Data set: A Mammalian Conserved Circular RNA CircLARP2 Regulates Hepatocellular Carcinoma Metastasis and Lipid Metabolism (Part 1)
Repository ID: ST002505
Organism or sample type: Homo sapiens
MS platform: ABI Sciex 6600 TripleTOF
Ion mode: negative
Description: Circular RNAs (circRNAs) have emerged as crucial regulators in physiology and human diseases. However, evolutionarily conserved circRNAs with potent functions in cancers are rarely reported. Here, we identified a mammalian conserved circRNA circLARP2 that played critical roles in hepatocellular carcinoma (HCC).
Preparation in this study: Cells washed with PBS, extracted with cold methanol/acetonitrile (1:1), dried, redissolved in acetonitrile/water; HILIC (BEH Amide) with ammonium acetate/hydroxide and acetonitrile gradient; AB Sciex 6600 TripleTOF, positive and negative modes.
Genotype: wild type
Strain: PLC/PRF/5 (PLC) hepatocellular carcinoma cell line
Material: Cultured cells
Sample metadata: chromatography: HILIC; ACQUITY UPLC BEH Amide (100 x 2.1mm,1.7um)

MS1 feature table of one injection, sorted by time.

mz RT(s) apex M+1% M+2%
908.141 303 3.4e3 - -
991.136 303 2.0e3 - -
1150.036 303 1.8e3 - -
772.990 303 1.5e3 - -
604.159 303 1.4e3 - -
1177.096 303 1.3e3 - -
364.981 303 1.2e3 - -
140.581 304 9.5e3 - -
826.127 304 5.6e3 - -
1153.118 304 4.1e3 - -
1122.062 304 3.3e3 39 29
1153.079 304 3.0e3 - -
1041.043 304 2.1e3 42 -
591.028 304 1.7e3 - -
1174.047 304 1.5e3 - -
365.030 304 1.5e3 - -
374.004 304 1.2e3 - -
225.992 304 1.1e3 - -
685.905 304 1.1e3 - -
201.023 304 1.0e3 - -
741.003 304 1.0e3 - -
642.987 304 1.0e3 - -
1070.573 304 5.4e3 32 -
1029.581 304 4.0e3 - -
179.052 304 3.9e3 - -
463.009 304 3.9e3 - -
1111.556 304 3.7e3 41 -
1193.565 304 3.5e3 - -
988.582 304 3.2e3 - -
1078.564 304 2.7e3 - -
619.026 304 2.6e3 - -
1092.544 304 1.9e3 - -
1051.047 304 1.5e3 - -
937.011 304 1.4e3 - -
390.654 304 1.1e3 - -
988.557 305 3.2e3 - -
1152.562 305 3.1e3 47 -
545.009 305 2.5e3 - -
947.578 305 2.1e3 - -
627.015 305 2.0e3 - -
